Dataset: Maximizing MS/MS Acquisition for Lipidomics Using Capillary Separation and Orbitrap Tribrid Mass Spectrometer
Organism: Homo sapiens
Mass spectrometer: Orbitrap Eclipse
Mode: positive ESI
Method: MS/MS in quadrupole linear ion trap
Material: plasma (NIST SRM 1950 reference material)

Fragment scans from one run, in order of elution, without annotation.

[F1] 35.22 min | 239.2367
Peak  Ion m/z  Abundance
1  221.1490  100
2  90.9370  55
3  44.9421  41
4  56.9650  38
5  73.0360  38
6  105.0201  37
7  88.9840  37
8  95.0320  20
9  122.9700  19
10  133.0540  17
11  71.0270  15
12  160.9040  15
13  136.9701  13
14  85.1010  11
15  67.0471  10
16  59.0200  10
17  97.1041  10
18  203.0630  9

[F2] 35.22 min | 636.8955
Peak  Ion m/z  Abundance
1  620.7191  100
2  339.3360  63
3  603.5920  35
4  540.9590  21
5  358.7310  18
6  472.7141  16
7  266.2530  15
8  430.6501  15
9  284.1020  14
10  95.0860  10
11  513.8691  10
12  486.4471  9
13  82.9960  9
14  514.7740  8
15  473.0930  8
16  622.7961  8
17  498.7260  8
18  302.2310  7

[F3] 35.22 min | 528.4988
Peak  Ion m/z  Abundance
1  184.1171  100
2  104.0760  64
3  511.4020  17

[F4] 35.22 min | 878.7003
Peak  Ion m/z  Abundance
1  184.0880  100
2  305.9011  11
3  603.6520  7

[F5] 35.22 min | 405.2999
Peak  Ion m/z  Abundance
1  149.0530  100
2  71.0440  71
3  363.0570  51
4  298.0540  51
5  223.0280  46
6  56.9390  38
7  240.9150  37
8  228.1190  36
9  85.0080  34
10  224.1370  31
11  317.9021  31
12  284.0500  27
13  227.0570  25
14  239.9251  24
15  224.8421  23
16  226.0941  23
17  387.1510  20
18  81.0390  18

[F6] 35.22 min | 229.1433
Peak  Ion m/z  Abundance
1  100.1141  100
2  54.9700  22
3  107.9980  17
4  88.0560  17
5  115.0790  14
6  150.9110  14
7  114.0480  13
8  95.1080  11
9  83.0660  11
10  56.9640  10
11  105.1430  8
12  66.9260  7
13  123.0901  6
14  97.0420  6
15  108.9970  5
16  101.1320  5
17  72.9770  5

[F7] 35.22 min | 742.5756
Peak  Ion m/z  Abundance
1  183.9931  100
2  603.5900  13

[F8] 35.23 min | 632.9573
Peak  Ion m/z  Abundance
1  264.2740  100
2  282.2971  17
3  614.7160  4

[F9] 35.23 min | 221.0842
Peak  Ion m/z  Abundance
1  148.9310  100
2  73.0731  20
3  91.0061  16
4  93.0160  11
5  75.0411  10
6  177.0710  7
7  121.0340  5
8  208.8410  5
9  56.9570  4

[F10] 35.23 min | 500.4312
Peak  Ion m/z  Abundance
1  74.0851  100
2  203.1340  11
3  55.9110  6
4  102.1171  5

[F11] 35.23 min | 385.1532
Peak  Ion m/z  Abundance
1  226.9530  100
2  241.0000  43
3  225.0100  40
4  223.0800  36
5  149.0610  35
6  239.1120  27
7  299.0901  25
8  358.6730  25
9  166.9840  23
10  90.9250  23
11  221.1171  22
12  301.0670  18
13  226.0821  17
14  297.1170  17
15  72.9610  16
16  169.0320  13
17  298.1451  11
18  327.9561  11

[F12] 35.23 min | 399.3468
Peak  Ion m/z  Abundance
1  249.2390  100
2  267.1340  84
3  277.2110  69
4  372.8021  61
5  356.7310  54
6  221.0990  43
7  147.0760  38
8  129.1320  37
9  101.0730  34
10  239.1410  33
11  71.0730  33
12  358.8870  26
13  199.1430  26
14  193.1330  22
15  110.9661  21
16  85.0670  20
17  211.0280  20
18  295.2450  19

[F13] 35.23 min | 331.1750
Peak  Ion m/z  Abundance
1  98.9930  100
2  108.0451  21
3  176.9911  17
4  313.2110  16
5  91.0611  16
6  228.9890  16
7  95.1021  13
8  109.0860  13
9  70.9290  12
10  123.1441  12
11  149.1360  11
12  92.0420  11
13  257.2600  9
14  83.0290  9
15  270.9360  8
16  174.9450  8
17  80.9270  8
18  68.9931  8

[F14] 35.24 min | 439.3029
Peak  Ion m/z  Abundance
1  383.1541  100
2  327.0960  77
3  56.9470  13
4  379.3500  10
5  102.0600  7

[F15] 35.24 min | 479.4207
Peak  Ion m/z  Abundance
1  142.0891  100
2  223.0480  29
3  372.2050  27
4  87.9630  24
5  224.0530  20
6  227.0310  20
7  149.0090  19
8  240.1350  17
9  225.0461  16
10  81.0270  14
11  166.9830  14
12  301.9691  14
13  168.0051  13
14  356.1631  13
15  242.0670  13
16  70.9791  13
17  240.8820  12
18  226.0340  12

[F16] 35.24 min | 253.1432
Peak  Ion m/z  Abundance
1  253.1470  100
2  197.1780  83
3  98.9680  73
4  56.9641  67
5  141.0750  60
6  178.9621  28
7  68.9960  26
8  81.0100  26
9  97.1220  26
10  123.0940  25
11  109.0741  24
12  67.0760  24
13  83.1040  23
14  121.1550  19
15  107.0270  17
16  151.0670  16
17  58.9430  16
18  137.0950  14

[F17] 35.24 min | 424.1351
Peak  Ion m/z  Abundance
1  98.9690  100
2  353.7950  44
3  381.9501  13
4  352.2430  13
5  56.9120  12
6  133.0420  11
7  70.9870  9
8  406.4420  8
9  89.0070  7
10  239.2331  7
11  407.2840  7
12  88.0201  7
13  59.0300  7
14  278.3090  6
15  86.0171  6
16  100.9571  5
17  255.0201  5
18  378.3860  5

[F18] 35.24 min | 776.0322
Peak  Ion m/z  Abundance
1  510.8881  100
2  542.8770  52
3  384.7650  52
4  715.9860  50
5  468.9410  49
6  578.9580  48
7  514.9120  45
8  426.8531  43
9  483.8990  38
10  605.9460  36
11  441.8020  26
12  552.9641  25
13  591.9070  22
14  399.7271  19
15  526.9111  18
16  495.7470  16
17  467.8430  12
18  316.3321  11

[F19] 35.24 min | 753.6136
Peak  Ion m/z  Abundance
1  184.0741  100
2  185.0721  30
3  186.0331  10
4  570.5751  9

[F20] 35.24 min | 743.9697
Peak  Ion m/z  Abundance
1  620.9510  100
2  538.9650  85
3  511.7790  70
4  496.7830  34
5  454.7401  34
6  427.6551  32
7  384.8170  30
8  400.7770  26
9  184.1120  25
10  469.8531  23
11  483.8400  19
12  526.0911  19
13  702.0120  16
14  497.1541  14
15  512.3780  13
16  578.5630  13
17  619.9330  13
18  428.8340  10

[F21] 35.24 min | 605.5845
Peak  Ion m/z  Abundance
1  346.3300  100
2  570.5861  80
3  299.2950  72
4  265.2401  22
5  272.2660  15
6  95.0220  11
7  80.9950  11
8  264.2380  10
9  70.9801  8
10  97.0811  6
11  69.0251  6
12  109.0550  5
13  83.0961  5
14  67.0080  4

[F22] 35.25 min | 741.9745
Peak  Ion m/z  Abundance
1  536.9431  100
2  618.8391  95
3  509.9051  68
4  452.8820  57
5  494.7480  42
6  184.0391  39
7  410.9771  33
8  467.7150  30
9  523.9650  25
10  699.9320  22
11  425.4850  19
12  425.9180  18
13  576.9280  18
14  724.0750  15
15  468.2030  13
16  495.1781  13
17  452.4560  13
18  410.4590  12

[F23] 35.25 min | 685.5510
Peak  Ion m/z  Abundance
1  570.6290  100
2  412.4750  40
3  411.2391  28
4  317.1790  26
5  552.5070  25
6  225.2050  10
7  71.1030  9
8  95.0551  8
9  430.1610  8
10  184.0590  7
11  360.0621  7
12  411.6711  7
13  551.4291  6
14  99.0571  6
15  359.0960  6
16  84.9980  5
17  468.3940  5
18  429.0330  5

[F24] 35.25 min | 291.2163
Peak  Ion m/z  Abundance
1  121.0390  100
2  56.9700  45
3  85.0590  43
4  123.0141  42
5  197.0220  39
6  273.0970  32
7  104.9771  31
8  97.0981  30
9  109.1291  29
10  255.2421  29
11  81.0081  24
12  133.0810  23
13  175.1340  21
14  135.0730  20
15  161.0640  20
16  151.1730  19
17  137.1540  19
18  245.1890  18

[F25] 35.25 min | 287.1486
Peak  Ion m/z  Abundance
1  99.0971  100
2  69.0050  78
3  111.0540  77
4  269.0760  73
5  123.0411  51
6  54.8970  43
7  81.0171  39
8  149.1500  35
9  95.1230  34
10  160.9680  32
11  56.9120  29
12  62.9350  29
13  245.1781  25
14  212.9881  24
15  175.0840  22
16  121.0611  21
17  270.9350  20
18  135.0051  20

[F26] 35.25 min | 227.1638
Peak  Ion m/z  Abundance
1  55.0041  100
2  82.9940  49
3  73.0080  19
4  69.0540  5
5  100.1151  5
6  57.0230  5
7  209.1241  5
8  121.0411  4

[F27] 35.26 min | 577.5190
Peak  Ion m/z  Abundance
1  95.0220  100
2  109.1330  86
3  81.0400  69
4  69.0180  62
5  71.0370  53
6  67.0050  50
7  83.0690  49
8  135.1370  41
9  123.1250  38
10  239.1780  35
11  121.1210  33
12  149.1420  19
13  264.2291  15
14  93.0600  15
15  107.0390  13
16  426.3641  12
17  111.0200  11
18  137.1530  10

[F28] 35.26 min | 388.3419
Peak  Ion m/z  Abundance
1  129.0491  100
2  110.9721  57
3  147.0000  56
4  101.0280  24
5  355.1040  20
6  71.0520  17
7  56.9950  12
8  227.0610  11
9  91.0570  8
10  226.0540  7
11  284.9680  7
12  73.0380  6
13  240.0500  6
14  221.9061  5
15  242.0381  5

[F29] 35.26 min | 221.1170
Peak  Ion m/z  Abundance
1  91.0441  100
2  73.0100  98
3  92.0441  70
4  74.0751  55
5  86.9580  15
6  96.0300  13
7  162.0630  13
8  138.1060  13
9  180.1540  11
10  165.9400  11
11  88.1120  8
12  105.9881  8
13  204.0310  7
14  105.0460  6
15  56.9280  6
16  75.0210  6
17  152.0160  4
18  148.0711  4

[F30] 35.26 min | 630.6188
Peak  Ion m/z  Abundance
1  264.3250  100
2  262.2070  51
3  282.3351  18
4  252.3021  13
5  280.1880  12
6  612.8080  8
7  612.4490  8
8  423.0110  7
9  600.5920  5
10  95.0660  4

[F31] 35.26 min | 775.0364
Peak  Ion m/z  Abundance
1  314.2531  100
2  509.9480  40
3  467.8250  22
4  714.9930  19
5  184.1281  18
6  577.9390  17
7  425.7810  16
8  604.9191  14
9  672.6061  14
10  513.7971  13
11  541.8231  11
12  525.8520  11
13  592.6190  9
14  383.9521  8
15  590.9991  8
16  440.7980  8
17  240.1501  7
18  551.7810  6

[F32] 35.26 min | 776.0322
Peak  Ion m/z  Abundance
1  512.9120  100
2  580.8190  56
3  717.9481  52
4  470.7920  51
5  358.7630  41
6  607.9020  40
7  516.9470  38
8  426.7401  37
9  718.3060  36
10  516.6210  30
11  485.8090  30
12  429.0140  28
13  544.9150  26
14  528.9190  25
15  428.6560  23
16  485.0691  22
17  612.8600  22
18  527.8290  20

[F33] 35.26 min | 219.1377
Peak  Ion m/z  Abundance
1  100.0720  100
2  156.0430  26
3  112.0270  23
4  174.0161  13
5  111.0470  12
6  155.0721  10
7  54.9721  10
8  101.0140  9
9  83.0740  9
10  44.9160  8
11  173.0700  6
12  129.0290  6
13  130.0000  5
14  56.0210  4

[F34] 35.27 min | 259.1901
Peak  Ion m/z  Abundance
1  123.0520  100
2  128.8931  42
3  174.9760  40
4  101.0360  39
5  110.9921  32
6  57.0520  30
7  203.0440  26
8  71.0430  25
9  81.1080  24
10  95.0171  22
11  135.0781  19
12  159.0311  19
13  189.0600  18
14  83.0150  18
15  147.0460  17
16  215.0800  17
17  98.9580  17
18  171.1951  17

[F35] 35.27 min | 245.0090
Peak  Ion m/z  Abundance
1  162.9100  100
2  54.9230  81
3  99.0110  78
4  160.9530  65
5  144.9010  57
6  84.0600  51
7  217.0920  43
8  203.1590  35
9  185.1320  33
10  55.9790  32
11  147.0680  30
12  96.9921  27
13  157.1671  26
14  109.0261  26
15  121.0390  26
16  57.0131  24
17  122.9650  24
18  174.8680  23

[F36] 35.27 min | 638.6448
Peak  Ion m/z  Abundance
1  620.6921  100
2  339.2650  35
3  302.2640  27
4  603.5071  27
5  266.2610  25
6  602.7010  14
7  97.0511  8
8  265.3000  6
9  81.1050  5
10  95.0300  5
11  540.9450  5
12  83.0651  5
13  270.1880  4
14  515.0610  4
15  513.8320  4
16  252.1271  4

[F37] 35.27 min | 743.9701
Peak  Ion m/z  Abundance
1  286.3091  100
2  184.0350  49
3  540.9240  25
4  622.7550  21
5  498.8410  13
6  456.7870  13
7  513.7540  12
8  471.7750  11
9  185.1011  9
10  604.4750  7
11  623.1520  7
12  85.9831  6

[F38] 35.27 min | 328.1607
Peak  Ion m/z  Abundance
1  239.0060  100
2  328.1650  75
3  221.0791  65
4  225.0040  34
5  99.0420  13
6  73.0120  9
7  57.0190  7
8  226.9230  7
9  84.9970  6
10  153.0001  5
11  83.0521  5
12  282.0260  4
13  251.7560  4
14  70.9910  4
15  154.0510  4

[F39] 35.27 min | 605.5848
Peak  Ion m/z  Abundance
1  571.6021  100
2  347.3790  92
3  299.2620  69
4  300.3000  54
5  346.4120  52
6  265.2601  22
7  95.0111  17
8  84.9320  17
9  80.9831  16
10  266.0640  14
11  325.8200  14
12  588.9911  12
13  68.9710  11
14  83.0561  9
15  71.0080  9
16  482.4030  9
17  572.2300  9
18  96.9380  9

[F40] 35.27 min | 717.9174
Peak  Ion m/z  Abundance
1  428.7650  100
2  512.9050  87
3  470.8090  81
4  580.9791  62
5  386.7831  59
6  608.0140  48
7  485.8260  43
8  516.7860  37
9  443.7701  36
10  184.0220  31
11  544.8881  29
12  523.9741  27
13  442.7480  22
14  594.0060  20
15  538.7321  20
16  495.9320  19
17  402.7750  18
18  497.7790  18

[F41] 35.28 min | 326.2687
Peak  Ion m/z  Abundance
1  242.0140  100
2  58.9530  60
3  88.0020  53
4  182.9871  24
5  85.0860  23
6  71.0600  23
7  121.0930  21
8  56.9940  17
9  116.9500  16
10  308.2401  13
11  88.9211  11
12  146.9120  9
13  228.1010  8
14  68.9430  7
15  181.9730  7
16  211.8121  7
17  175.0231  6
18  96.9550  6

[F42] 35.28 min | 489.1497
Peak  Ion m/z  Abundance
1  105.0831  100
2  411.0760  76
3  123.0320  47
4  419.0040  37
5  119.0380  21
6  401.1880  19
7  72.9990  18
8  443.0091  16
9  74.0670  16
10  132.9930  15
11  328.2480  15
12  94.9610  14
13  135.0370  14
14  418.1760  13
15  254.0771  11
16  121.1020  10
17  458.9210  10
18  91.0470  9

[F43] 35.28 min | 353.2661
Peak  Ion m/z  Abundance
1  99.0400  100
2  57.0640  48
3  82.9881  48
4  68.9490  47
5  335.3871  43
6  54.9100  25
7  99.9720  23
8  95.0870  23
9  265.1951  23
10  71.0421  23
11  123.0490  22
12  232.9640  22
13  182.8700  20
14  191.0600  19
15  80.9890  19
16  275.2191  18
17  125.1360  17
18  104.9701  17

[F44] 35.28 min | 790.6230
Peak  Ion m/z  Abundance
1  184.0511  100
2  185.0020  24
3  186.0591  13
4  86.0740  5
5  731.5690  5

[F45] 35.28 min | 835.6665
Peak  Ion m/z  Abundance
1  184.1120  100
2  652.6011  60
3  776.6240  37
4  185.1080  13
5  86.0470  10
6  146.9960  5

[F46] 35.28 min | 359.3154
Peak  Ion m/z  Abundance
1  99.1031  100
2  100.0810  38
3  56.9620  14
4  270.2720  12
5  71.0471  9
6  177.0540  9
7  80.9911  8
8  109.0441  7
9  95.0230  7
10  341.2810  7
11  54.9761  7
12  97.0921  7
13  85.0880  7
14  91.0931  6
15  73.0100  4

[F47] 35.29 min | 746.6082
Peak  Ion m/z  Abundance
1  184.0460  100
2  184.9991  12
3  623.5840  10
4  286.3080  9
5  287.2380  8
6  147.0510  6
7  86.1031  5

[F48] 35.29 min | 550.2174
Peak  Ion m/z  Abundance
1  384.7610  100
2  426.7751  55
3  356.6800  33
4  468.6970  23
5  469.0551  18
6  510.8670  11
7  227.0050  10
8  223.1170  9
9  240.0361  8
10  239.1090  8
11  225.0200  8
12  241.1051  7
13  372.0840  7
14  301.0190  6
15  242.0980  6
16  497.3220  5
17  222.0351  5
18  296.0770  5

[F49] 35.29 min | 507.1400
Peak  Ion m/z  Abundance
1  122.9700  100
2  381.7730  67
3  124.0880  24
4  423.8830  24
5  419.9630  18
6  412.2691  17
7  381.2291  16
8  104.1350  13
9  382.2401  11
10  202.0801  11
11  184.0630  10
12  367.9190  10
13  465.9150  8
14  356.9870  8
15  443.7140  7
16  395.7130  7
17  462.8570  7
18  396.2010  6

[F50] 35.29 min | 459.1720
Peak  Ion m/z  Abundance
1  158.9950  100
2  383.3230  92
3  300.1220  76
4  226.1100  75
5  149.0020  74
6  239.0640  65
7  239.9790  60
8  225.0490  59
9  221.1180  49
10  221.9720  48
11  299.0390  46
12  167.0360  46
13  168.1270  39
14  226.8990  21
15  119.1090  17
16  150.0661  16
17  227.2071  15
18  295.9900  15

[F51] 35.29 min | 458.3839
Peak  Ion m/z  Abundance
1  127.1600  100
2  308.3170  77
3  181.1551  33
4  87.9991  24
5  153.0350  22
6  199.0980  20
7  120.9720  16
8  203.2240  14
9  440.3720  13
10  308.7071  12
11  57.0311  10
12  441.1770  10
13  339.7690  9
14  74.0501  9
15  356.7950  8
16  313.2770  8
17  239.0841  7
18  251.7970  7

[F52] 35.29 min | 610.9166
Peak  Ion m/z  Abundance
1  356.0351  100
2  354.9621  60
3  510.8760  27
4  468.8770  20
5  299.0400  19
6  514.8480  17
7  239.0860  15
8  240.1340  15
9  285.0651  15
10  221.2501  14
11  91.1070  11
12  426.5001  10
13  420.2120  9
14  441.6660  9
15  575.3960  8
16  416.0020  8
17  222.1660  8
18  350.9971  8

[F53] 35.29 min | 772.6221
Peak  Ion m/z  Abundance
1  184.0660  100
2  508.8320  10
3  649.6210  8
4  714.0250  8
5  540.8860  8
6  424.6960  7
7  239.0970  7
8  466.8600  6
9  184.9841  6
10  576.8680  6
11  86.0520  5
12  239.9661  4
13  512.7291  4
14  225.0010  4

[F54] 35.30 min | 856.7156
Peak  Ion m/z  Abundance
1  184.0950  100
2  673.6230  29
3  797.4871  15
4  773.5770  8
5  146.9000  7
6  651.5950  6

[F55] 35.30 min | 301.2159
Peak  Ion m/z  Abundance
1  283.0790  100
2  255.1831  71
3  215.0960  55
4  173.1560  52
5  113.0100  42
6  254.7910  42
7  213.1421  41
8  54.9780  39
9  94.9850  39
10  57.0591  36
11  171.0490  34
12  123.1210  31
13  70.9400  26
14  257.1521  25
15  241.9290  24
16  125.0981  23
17  184.9890  23
18  161.0800  22

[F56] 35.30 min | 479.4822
Peak  Ion m/z  Abundance
1  142.1510  100
2  372.1021  12
3  241.0001  9
4  123.0511  7
5  301.0410  7
6  461.3250  6
7  367.7751  6
8  70.9540  6
9  149.0440  6
10  297.9921  6
11  221.0001  6
12  296.9280  5
13  56.9271  5
14  166.9781  5
15  151.0671  5
16  109.1231  5
17  219.2001  5
18  226.8990  5

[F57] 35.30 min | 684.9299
Peak  Ion m/z  Abundance
1  411.3921  100
2  358.8720  62
3  430.1320  54
4  360.0820  51
5  551.5130  47
6  355.1601  34
7  439.4920  25
8  239.1420  22
9  518.7390  19
10  99.1120  19
11  428.9320  17
12  356.3420  16
13  383.2610  15
14  91.0190  15
15  225.0031  15
16  72.9830  14
17  621.0620  13
18  383.6810  13

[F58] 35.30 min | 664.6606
Peak  Ion m/z  Abundance
1  496.3300  100
2  552.3320  83
3  608.4150  44
4  495.2851  34
5  541.0231  22
6  498.8250  20
7  622.8450  19
8  264.2161  17
9  551.4011  16
10  440.1660  14
11  513.7870  13
12  439.2420  12
13  414.7880  11
14  646.7401  10
15  457.0290  8
16  471.8741  8
17  456.6540  6
18  429.6880  6

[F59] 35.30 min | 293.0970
Peak  Ion m/z  Abundance
1  122.9741  100
2  101.0950  87
3  148.9860  20
4  197.1680  16
5  275.3050  11
6  58.9481  10
7  251.1471  10
8  56.9730  9
9  70.9881  9
10  83.0350  7
11  137.1480  7
12  233.1290  6
13  247.2350  5
14  265.1241  5
15  121.0690  5
16  69.0610  5
17  95.0021  5
18  81.0681  5

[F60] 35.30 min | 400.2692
Peak  Ion m/z  Abundance
1  249.2070  100
2  267.1121  77
3  56.9450  73
4  277.2340  67
5  88.0660  53
6  110.9810  41
7  71.0781  40
8  295.1981  31
9  84.9680  28
10  165.0751  27
11  129.0920  26
12  102.1391  26
13  221.2130  25
14  83.0930  24
15  147.0500  23
16  101.1080  20
17  54.9571  16
18  198.9811  16

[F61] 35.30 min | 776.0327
Peak  Ion m/z  Abundance
1  513.9371  100
2  517.8431  63
3  718.9640  58
4  471.8770  48
5  608.9860  46
6  546.0310  37
7  444.8760  34
8  486.7630  32
9  545.6840  26
10  530.0170  23
11  428.9420  22
12  594.9880  21
13  516.8441  21
14  544.7271  20
15  582.0520  20
16  485.7881  20
17  386.7520  19
18  581.7420  19

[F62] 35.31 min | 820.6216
Peak  Ion m/z  Abundance
1  184.0630  100
2  761.5500  11
3  637.5440  9

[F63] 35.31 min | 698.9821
Peak  Ion m/z  Abundance
1  221.0590  100
2  239.0690  91
3  224.9760  84
4  222.0540  73
5  635.0480  63
6  299.0470  61
7  240.1600  57
8  370.0790  56
9  295.1501  54
10  300.1180  49
11  226.0980  47
12  369.0830  42
13  148.9720  41
14  166.9131  36
15  296.0580  29
16  296.3710  19
17  73.0520  18
18  514.8000  17

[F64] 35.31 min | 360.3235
Peak  Ion m/z  Abundance
1  128.9930  100
2  99.0400  36
3  185.0180  33
4  343.2710  31
5  135.0680  19
6  305.2780  17
7  163.9110  16
8  100.0140  16
9  80.9501  16
10  287.1581  15
11  56.9951  15
12  121.1430  14
13  142.1450  14
14  177.1200  14
15  153.0590  13
16  317.1611  12
17  109.1021  12
18  137.0431  11

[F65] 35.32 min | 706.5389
Peak  Ion m/z  Abundance
1  184.0820  100
2  185.0970  16
3  185.9440  7
4  688.5660  5
5  671.6140  5
6  86.0670  5

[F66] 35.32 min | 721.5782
Peak  Ion m/z  Abundance
1  184.0800  100
2  597.5230  77
3  147.0420  69
4  397.1900  44
5  575.5270  21
6  185.1040  19
7  598.0490  9
8  123.1281  6
9  347.0310  6
10  81.0780  5
11  503.5370  5

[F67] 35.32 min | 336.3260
Peak  Ion m/z  Abundance
1  95.1230  100
2  123.0670  96
3  149.0510  79
4  97.0450  67
5  301.2931  66
6  319.3600  65
7  81.1071  58
8  149.9430  57
9  89.0320  53
10  83.0651  51
11  258.1530  44
12  56.9190  43
13  71.0610  43
14  133.1020  42
15  109.1500  42
16  275.1901  39
17  121.1290  39
18  54.9040  36

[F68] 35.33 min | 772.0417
Peak  Ion m/z  Abundance
1  239.1461  100
2  225.0960  90
3  221.0320  72
4  506.9530  53
5  295.0650  52
6  184.0620  40
7  148.9890  36
8  299.0330  36
9  369.1580  33
10  166.9200  31
11  574.9510  21
12  510.8320  20
13  602.0290  18
14  422.6830  18
15  538.9401  18
16  281.1571  16
17  465.0240  14
18  533.9360  14

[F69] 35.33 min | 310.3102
Peak  Ion m/z  Abundance
1  101.0871  100
2  58.9410  57
3  97.1040  29
4  69.0300  27
5  56.9461  24
6  83.0770  22
7  111.0390  19
8  275.2401  18
9  135.1670  18
10  149.1181  15
11  95.1170  14
12  121.0520  12
13  250.0751  11
14  70.9620  11
15  123.0540  11
16  109.0891  11
17  219.1760  10
18  191.1651  9

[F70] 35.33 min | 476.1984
Peak  Ion m/z  Abundance
1  142.0480  100
2  372.1660  31
3  239.9730  24
4  148.9960  23
5  299.9910  20
6  167.0540  19
7  226.0571  19
8  239.1890  18
9  226.9711  18
10  87.9481  17
11  302.0660  17
12  225.0360  17
13  297.9720  15
14  242.0140  14
15  297.2490  14
16  237.2901  13
17  71.0671  12
18  300.9001  12

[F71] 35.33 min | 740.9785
Peak  Ion m/z  Abundance
1  535.9910  100
2  184.0020  86
3  617.9130  73
4  508.9001  59
5  185.0500  42
6  466.7991  37
7  451.8370  24
8  628.5000  17
9  410.0141  17
10  424.8880  17
11  493.8680  15
12  493.5440  15
13  575.8500  14
14  355.0641  14
15  508.2331  13
16  381.9451  13
17  512.0511  13
18  585.4500  12

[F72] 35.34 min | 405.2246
Peak  Ion m/z  Abundance
1  363.2410  100
2  148.9461  81
3  71.0690  42
4  224.0571  27
5  56.9950  26
6  227.1930  25
7  202.0461  22
8  109.1031  19
9  225.1350  19
10  302.0700  19
11  228.0621  18
12  298.1900  17
13  223.1491  17
14  242.1151  17
15  80.9750  17
16  387.3291  14
17  99.0610  12
18  241.0280  12

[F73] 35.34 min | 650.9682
Peak  Ion m/z  Abundance
1  550.0410  100
2  465.9071  57
3  507.7720  50
4  440.6620  27
5  522.8110  26
6  282.2570  22
7  382.0980  20
8  424.1511  19
9  264.7510  19
10  267.3130  18
11  392.3121  18
12  589.9020  17
13  441.9481  16
14  425.4670  15
15  81.0580  14
16  440.0870  14
17  497.0470  14
18  283.1880  14

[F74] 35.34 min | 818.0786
Peak  Ion m/z  Abundance
1  184.1001  100
2  552.7711  25
3  185.1230  25
4  525.9440  18
5  511.0770  16
6  384.7601  14
7  468.8820  14
8  584.9171  14
9  426.8590  12
10  493.8090  11
11  483.7670  10
12  385.2361  9
13  532.0770  8
14  356.7780  8
15  536.9471  8
16  86.0420  8
17  442.0000  7
18  125.0671  7
